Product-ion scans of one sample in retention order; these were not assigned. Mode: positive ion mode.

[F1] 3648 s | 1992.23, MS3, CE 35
Peak	mz	Abund
1	1986.1013	100.00
2	1976.5645	39.97
3	1954.3337	10.89
4	1977.8152	7.75
5	1955.4680	7.20
6	1964.4219	6.58
7	1984.1067	6.34
8	1966.1917	5.79
9	1965.4363	4.87
10	1910.4402	4.60
11	1924.5349	4.19

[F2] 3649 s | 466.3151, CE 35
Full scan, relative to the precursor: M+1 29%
Peak	mz	Abund
1	448.1908	100.00
2	430.3028	75.15
3	412.3233	21.39

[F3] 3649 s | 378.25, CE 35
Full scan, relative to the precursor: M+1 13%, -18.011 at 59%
Peak	mz	Abund
1	361.2518	100.00
2	360.3386	93.90
3	343.0955	81.35
4	289.1306	49.22
5	290.2592	39.40
6	113.0024	36.45
7	127.0871	29.20
8	164.9900	25.68
9	159.0641	24.90
10	329.0117	24.23
11	219.1187	19.10
12	134.9993	18.91
13	144.8475	18.60
14	363.2146	18.25

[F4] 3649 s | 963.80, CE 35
Peak	mz	Abund
1	934.1561	100.00
2	919.4036	30.20
3	900.4943	28.66
4	905.8377	14.18
5	742.4249	10.51
6	901.1165	10.47
7	862.9427	8.26
8	935.0186	7.78
9	935.6394	5.49
10	489.4877	5.19
11	909.8757	5.09
12	547.8547	4.76
13	655.6934	4.40
14	795.7578	4.38

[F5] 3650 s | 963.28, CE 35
Peak	mz	Abund
1	905.8753	100.00
2	754.9390	89.26
3	933.6664	72.66
4	919.3948	58.79
5	634.8854	38.75
6	890.8422	28.08
7	750.0257	24.27
8	697.1877	23.00
9	374.3558	20.68
10	900.5838	14.62

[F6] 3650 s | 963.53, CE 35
Peak	mz	Abund
1	933.6984	100.00
2	900.3018	48.36
3	905.9073	31.84
4	934.4880	30.86
5	919.8204	29.61
6	802.1657	25.49
7	905.2274	25.17
8	768.4680	22.13
9	926.4976	20.76
10	433.0233	15.70
11	627.9160	15.32
12	731.2596	13.21
13	632.8091	11.23
14	797.0945	10.91

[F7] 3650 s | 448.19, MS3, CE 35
Peak	mz	Abund
1	430.3192	100.00
2	412.4630	30.93
3	393.9373	6.06
4	373.2038	5.12

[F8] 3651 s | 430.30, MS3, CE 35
Peak	mz	Abund
1	412.3404	100.00
2	337.4602	9.99

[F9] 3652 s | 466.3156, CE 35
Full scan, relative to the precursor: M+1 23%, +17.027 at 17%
Peak	mz	Abund
1	448.1609	100.00
2	430.3236	86.77
3	412.3779	14.77

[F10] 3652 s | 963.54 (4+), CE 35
Peak	mz	Abund
1	1953.1989	100.00
2	1992.9298	69.29
3	1991.8112	59.42
4	1979.6337	50.59
5	1936.0048	49.93
6	1036.7361	48.56
7	1901.8854	47.22
8	1984.9783	46.44
9	1905.3264	44.43
10	1958.8058	42.58
11	1977.2672	38.50
12	1974.0548	36.74
13	1995.2606	36.30
14	1207.1895	35.33

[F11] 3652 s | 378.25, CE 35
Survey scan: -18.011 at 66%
Peak	mz	Abund
1	360.0745	100.00
2	361.0308	73.93
3	343.2039	29.08
4	151.1821	17.87
5	135.1562	17.85
6	144.9296	17.00
7	347.1551	14.28
8	289.1048	12.30
9	225.1855	10.34
10	167.0606	10.23
11	356.0725	10.17
12	291.1143	10.03
13	154.8547	9.44
14	188.1382	9.43

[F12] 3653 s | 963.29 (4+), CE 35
Peak	mz	Abund
1	1974.7439	100.00
2	1979.2330	47.49
3	1983.2028	33.81
4	1982.4921	32.10
5	933.9527	20.61
6	1137.1555	16.50
7	1947.3185	16.41
8	1973.3390	15.73
9	1956.0529	15.08
10	1999.7858	14.06
11	1207.3647	12.60
12	919.3139	12.11
13	1977.8514	11.70
14	1945.9183	11.69

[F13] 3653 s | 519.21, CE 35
Peak	mz	Abund
1	501.3448	100.00
2	459.4262	36.13
3	483.4568	34.18
4	385.3046	22.03
5	396.8535	21.08
6	482.6526	21.04
7	500.3995	20.52
8	226.8471	15.95
9	309.0333	14.36
10	254.1895	12.05
11	371.1908	12.05
12	504.1078	11.08
13	429.3314	10.31
14	455.1057	9.34

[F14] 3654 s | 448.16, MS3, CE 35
Peak	mz	Abund
1	430.4379	100.00
2	412.4224	55.18

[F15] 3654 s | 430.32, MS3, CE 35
Peak	mz	Abund
1	412.3122	100.00
2	337.3476	14.09

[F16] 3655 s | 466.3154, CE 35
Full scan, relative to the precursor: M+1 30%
Peak	mz	Abund
1	448.1749	100.00
2	430.3015	94.68
3	412.3734	16.88
4	355.4074	4.58
5	373.3199	4.01

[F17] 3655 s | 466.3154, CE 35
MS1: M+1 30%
Peak	mz	Abund
1	431.2946	100.00
2	449.2571	100.00
3	413.3021	22.06
4	407.3613	4.38

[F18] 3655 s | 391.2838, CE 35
Peak	mz	Abund
1	343.2857	100.00
2	279.8763	97.41
3	375.0818	87.84
4	148.9966	73.63
5	278.8165	58.94
6	150.1450	44.14
7	374.2184	37.96
8	166.9622	36.38
9	195.1315	28.30
10	208.0412	24.85
11	332.1071	19.69
12	211.2226	19.67
13	364.2148	19.67
14	215.0873	18.38

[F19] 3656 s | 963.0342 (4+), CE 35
Peak	mz	Abund
1	1985.0739	100.00
2	1207.4756	22.47
3	1935.5197	20.18
4	1137.2201	15.70
5	1979.3097	13.98
6	1876.5022	10.28
7	919.2974	9.12
8	1997.6639	9.10
9	934.0757	8.89
10	1943.5857	7.68
11	905.7797	6.90
12	1917.3431	6.45
13	1963.7094	6.00
14	1974.0638	5.25

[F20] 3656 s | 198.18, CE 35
Peak	mz	Abund
1	111.0237	100.00
2	68.9898	78.17
3	95.0926	68.21
4	93.0515	59.91
5	138.9856	49.02
6	97.0107	42.07
7	157.0637	41.16
8	107.0747	40.92
9	72.0554	30.40
10	83.0851	29.52
11	128.1053	28.59
12	181.1640	25.93
13	114.0980	25.76
14	116.0024	25.20

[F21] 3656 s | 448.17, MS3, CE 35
Peak	mz	Abund
1	430.3583	100.00
2	412.3373	29.54
3	373.2737	11.06

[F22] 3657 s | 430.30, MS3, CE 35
Peak	mz	Abund
1	412.4139	100.00
2	337.2599	13.96

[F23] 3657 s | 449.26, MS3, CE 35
Peak	mz	Abund
1	431.3348	100.00
2	413.3940	48.32

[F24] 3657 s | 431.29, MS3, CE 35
Peak	mz	Abund
1	413.4154	100.00
2	338.4786	13.01

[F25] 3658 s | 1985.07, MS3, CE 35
Peak	mz	Abund
1	1959.1777	100.00
2	1892.2297	48.44
3	1980.7441	37.67
4	1979.6548	35.23
5	1849.9927	28.12
6	1974.2839	25.39
7	1943.2258	22.51
8	1973.5127	17.64
9	1896.1670	16.59
10	1962.1475	15.61
11	1968.0676	14.60
12	1811.1465	14.03
13	1805.6084	13.16
14	1897.2756	12.67

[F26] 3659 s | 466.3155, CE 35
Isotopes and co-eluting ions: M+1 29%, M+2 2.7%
Peak	mz	Abund
1	449.2298	100.00
2	431.3278	84.77
3	413.3291	17.09
4	374.3421	4.45

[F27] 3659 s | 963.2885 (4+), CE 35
Peak	mz	Abund
1	1986.0833	100.00
2	1929.0883	45.36
3	1887.2296	39.04
4	1983.2634	33.35
5	1996.4413	27.54
6	1978.1671	20.45
7	1984.5358	19.54
8	1909.6886	18.73
9	934.3237	18.63
10	1953.1429	18.60
11	1137.1096	17.40
12	1206.9471	14.18
13	1378.5815	13.26
14	1038.5818	12.50

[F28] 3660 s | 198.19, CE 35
Peak	mz	Abund
1	96.8563	100.00
2	107.0025	50.73
3	94.9920	48.95
4	110.9409	47.05
5	156.0916	46.17
6	82.9540	40.80
7	100.0022	37.55
8	180.0059	37.35
9	121.0315	37.30
10	68.9568	25.88
11	114.1058	24.78
12	156.9467	24.00
13	78.9321	22.27
14	80.9931	20.47

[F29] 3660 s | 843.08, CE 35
Peak	mz	Abund
1	824.7280	100.00
2	807.3249	63.57
3	800.0852	62.11
4	518.9440	55.03
5	513.8448	25.15
6	279.2013	10.75
7	446.7748	9.74

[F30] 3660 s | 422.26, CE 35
Peak	mz	Abund
1	404.7956	100.00
2	409.7873	54.74
3	260.9390	22.50
4	391.1146	19.02
5	337.2754	18.42
6	297.2107	18.14
7	313.2684	17.77
8	143.9445	13.49
9	372.9288	11.80
10	376.3976	10.07
11	199.2090	7.61
12	183.1266	7.03
13	345.3257	6.88
14	255.2273	6.30

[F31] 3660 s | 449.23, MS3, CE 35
Peak	mz	Abund
1	431.3534	100.00
2	413.3961	52.10
3	356.4081	9.29

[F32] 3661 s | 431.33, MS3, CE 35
Peak	mz	Abund
1	413.3240	100.00
2	338.3142	19.29

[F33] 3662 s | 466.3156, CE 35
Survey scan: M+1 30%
Peak	mz	Abund
1	449.1240	100.00
2	431.2321	81.45
3	413.3073	17.53
4	374.3947	4.18

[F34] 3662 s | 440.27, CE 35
Peak	mz	Abund
1	422.2816	100.00
2	409.0094	75.15
3	421.2245	63.92
4	423.0648	38.31
5	255.2775	33.45
6	405.1164	30.91
7	259.2519	29.47
8	419.3257	29.25
9	418.1686	26.15
10	369.4035	24.48
11	175.0131	23.62
12	187.1691	20.89
13	417.3114	20.51
14	140.9264	19.26

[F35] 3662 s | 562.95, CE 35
Peak	mz	Abund
1	300.3094	100.00
2	527.6403	91.94
3	544.9048	73.73
4	453.2078	68.65
5	489.0074	63.13
6	401.8611	50.39
7	192.9050	45.92
8	542.6495	27.42
9	515.9128	26.81
10	519.5771	23.21
11	183.0013	22.31
12	343.1124	16.66
13	381.8133	16.49
14	240.9503	16.38

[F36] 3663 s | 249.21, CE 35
Peak	mz	Abund
1	172.9966	100.00
2	231.0328	11.30
3	174.9405	7.53

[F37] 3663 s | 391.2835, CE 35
Peak	mz	Abund
1	374.2252	100.00
2	148.9529	67.09
3	260.9987	52.98
4	279.1412	28.17
5	386.0237	22.77
6	284.6891	22.12
7	280.1004	12.50
8	168.9914	11.71
9	320.0768	11.42
10	375.4500	10.88
11	154.9234	9.71
12	251.2138	9.55
13	329.8261	8.80
14	350.9542	8.46

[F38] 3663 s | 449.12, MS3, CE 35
Peak	mz	Abund
1	431.2181	100.00
2	413.2852	26.34
3	373.9391	16.96

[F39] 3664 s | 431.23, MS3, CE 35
Peak	mz	Abund
1	413.3560	100.00
2	338.3799	23.43

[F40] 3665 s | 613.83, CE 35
Peak	mz	Abund
1	369.8827	100.00
2	595.0777	88.28
3	605.1029	50.24
4	597.6219	37.94
5	467.2440	35.96
6	381.1836	34.67
7	529.5694	33.98
8	431.8990	31.71
9	507.2604	26.20
10	596.2590	23.57
11	448.3410	22.86
12	556.8930	20.92
13	590.5511	20.21
14	515.0519	19.95

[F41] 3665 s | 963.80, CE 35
Peak	mz	Abund
1	934.0733	100.00
2	920.0912	29.76
3	900.6044	29.17
4	919.4450	24.30
5	863.0866	18.80
6	898.6107	14.65
7	886.4007	14.11
8	742.2935	13.73
9	763.1869	12.24
10	867.4815	11.21
11	376.3411	10.21
12	905.5287	9.31
13	861.1098	9.24
14	875.6760	9.23

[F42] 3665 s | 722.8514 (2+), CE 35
Peak	mz	Abund
1	831.4449	100.00
2	1014.2110	53.91
3	613.2800	48.27
4	852.3749	48.27
5	702.6073	27.83
6	555.0407	25.29
7	518.5164	22.72
8	661.3871	20.41
9	650.4315	18.14
10	705.2610	17.47
11	289.4512	15.83
12	541.2841	15.83
13	683.8612	15.82
14	673.8871	14.98

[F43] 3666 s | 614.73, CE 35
Peak	mz	Abund
1	597.0657	100.00
2	595.8994	71.44
3	493.3049	66.55
4	378.7631	51.90
5	293.3074	38.82
6	352.7595	36.55
7	339.4009	33.28
8	486.8261	31.62
9	517.5621	30.47
10	579.0917	22.75
11	477.0626	15.10
12	554.4582	12.72
13	600.5831	12.42
14	501.1544	11.05

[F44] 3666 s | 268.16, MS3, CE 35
Peak	mz	Abund
1	212.0599	100.00
2	252.0878	5.83

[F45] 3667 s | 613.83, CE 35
Peak	mz	Abund
1	509.3175	100.00
2	586.6389	98.73
3	596.4445	84.81
4	576.0491	69.68
5	485.2280	57.42
6	333.6894	56.05
7	433.0342	56.01
8	478.2400	55.13
9	567.5108	48.29
10	380.9730	46.51
11	499.6891	45.14
12	266.9011	44.43
13	397.2502	43.46
14	190.9066	40.58

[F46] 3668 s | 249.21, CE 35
Peak	mz	Abund
1	172.8287	100.00
2	231.2006	13.55
3	202.9489	9.85
4	175.0018	6.24
5	152.9642	5.86
6	133.0634	4.74
7	191.1992	4.57

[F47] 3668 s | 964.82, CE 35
Peak	mz	Abund
1	935.2575	100.00
2	754.5008	95.46
3	914.8635	83.25
4	948.8582	54.35
5	905.6094	54.20
6	852.4677	50.54
7	834.3173	44.75
8	868.3624	38.48
9	733.2993	34.50
10	920.7464	32.30
11	883.0136	31.96
12	886.0193	28.86
13	743.4095	26.12
14	937.5686	26.05

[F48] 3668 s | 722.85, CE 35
Peak	mz	Abund
1	586.0229	100.00
2	677.8868	82.28
3	570.4092	76.71
4	473.9072	74.32
5	681.3622	67.63
6	565.5107	44.04
7	687.6483	38.94
8	616.9724	36.45
9	704.9767	28.44
10	704.2475	28.00
11	667.0804	26.29
12	490.7272	23.23
13	705.5987	20.86
14	693.2118	18.29

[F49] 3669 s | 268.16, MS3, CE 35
Peak	mz	Abund
1	212.0557	100.00
2	252.1974	7.31

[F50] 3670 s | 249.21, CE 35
Peak	mz	Abund
1	172.9492	100.00
2	230.8943	12.79
3	116.8852	7.95
4	174.8177	6.13

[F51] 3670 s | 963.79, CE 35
Peak	mz	Abund
1	900.3811	100.00
2	919.5070	67.63
3	901.0698	53.08
4	934.0742	41.70
5	905.9153	22.79
6	874.8215	18.16
7	862.8955	14.06
8	864.6499	13.67
9	908.3659	12.79
10	926.6157	12.62
11	880.9661	10.41
12	884.4398	9.34
13	711.4976	8.01
14	829.7635	7.32

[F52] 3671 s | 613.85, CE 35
Peak	mz	Abund
1	535.4147	100.00
2	577.3811	93.31
3	546.2656	58.54
4	265.3224	48.19
5	597.2490	44.41
6	554.8760	42.41
7	545.2332	41.65
8	601.4621	41.65
9	351.2416	21.95
10	595.1363	21.92
11	189.1084	19.95
12	453.9722	19.92
13	596.0809	19.62
14	305.1586	18.99

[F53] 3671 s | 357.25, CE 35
Peak	mz	Abund
1	339.2109	100.00
2	345.8187	8.31
3	321.3265	5.72

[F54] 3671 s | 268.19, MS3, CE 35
Peak	mz	Abund
1	212.0286	100.00
2	252.2230	6.54

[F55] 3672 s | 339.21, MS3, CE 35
Peak	mz	Abund
1	321.3964	100.00
2	279.4980	19.85
3	121.1783	14.38
4	103.7098	10.66
5	293.6069	9.26
6	215.9953	7.71
7	170.6968	7.68
8	255.7585	7.38
9	295.1881	6.26
10	303.3445	6.04
11	205.0905	5.94
12	229.1643	5.38
13	311.2321	4.93
14	216.9412	4.93

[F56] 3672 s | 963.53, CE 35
Peak	mz	Abund
1	934.1429	100.00
2	900.8777	28.83
3	632.8991	25.63
4	894.4796	24.65
5	919.3475	23.23
6	895.2256	22.09
7	913.3865	21.19
8	852.9164	19.09
9	890.0705	19.09
10	905.9109	17.00
11	916.2026	16.38
12	898.8584	16.22
13	829.1746	15.31
14	548.0215	13.99

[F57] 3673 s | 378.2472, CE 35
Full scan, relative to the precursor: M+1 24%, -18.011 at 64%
Peak	mz	Abund
1	360.4457	100.00
2	361.2950	58.74
3	343.1928	31.71
4	328.2702	26.20
5	288.8724	22.52
6	329.0070	19.73
7	320.3243	15.64
8	346.9608	15.56
9	199.0368	14.76
10	273.1176	10.72
11	136.8559	9.68
12	150.9595	8.58
13	203.1079	8.56
14	184.9600	8.20

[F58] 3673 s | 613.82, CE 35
Peak	mz	Abund
1	595.3966	100.00
2	460.1729	48.41
3	604.9608	40.60
4	567.6200	39.67
5	569.2614	39.09
6	549.1244	39.06
7	564.1624	35.28
8	505.9304	34.55
9	551.3646	34.47
10	579.7895	27.64
11	554.1068	26.12
12	264.2401	22.51
13	596.4207	20.92
14	464.0118	20.56

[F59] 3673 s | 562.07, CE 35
Peak	mz	Abund
1	551.2101	100.00
2	544.0244	92.48
3	459.0547	88.82
4	205.2054	65.19
5	507.0525	51.42
6	492.8314	50.88
7	505.6569	42.53
8	499.2489	35.25
9	542.9985	35.01
10	401.0302	34.81
11	414.0469	34.72
12	515.1323	33.98
13	494.1310	31.88
14	484.4323	30.22

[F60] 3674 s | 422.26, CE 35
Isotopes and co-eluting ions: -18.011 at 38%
Peak	mz	Abund
1	337.3115	100.00
2	404.0721	43.92
3	325.8230	36.74
4	355.0130	33.28
5	393.8312	32.98
6	391.0482	32.50
7	405.2046	29.10
8	235.1361	26.17
9	257.0016	26.00
10	373.3526	24.98
11	369.1691	23.54
12	391.7090	22.96
13	420.6693	22.07
14	359.0632	20.90

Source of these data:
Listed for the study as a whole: food metagenome, blank sample
Acquired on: LTQ-FT (Thermo Fisher Scientific)
Sample: organism: food metagenome; food: Yogurt
Study: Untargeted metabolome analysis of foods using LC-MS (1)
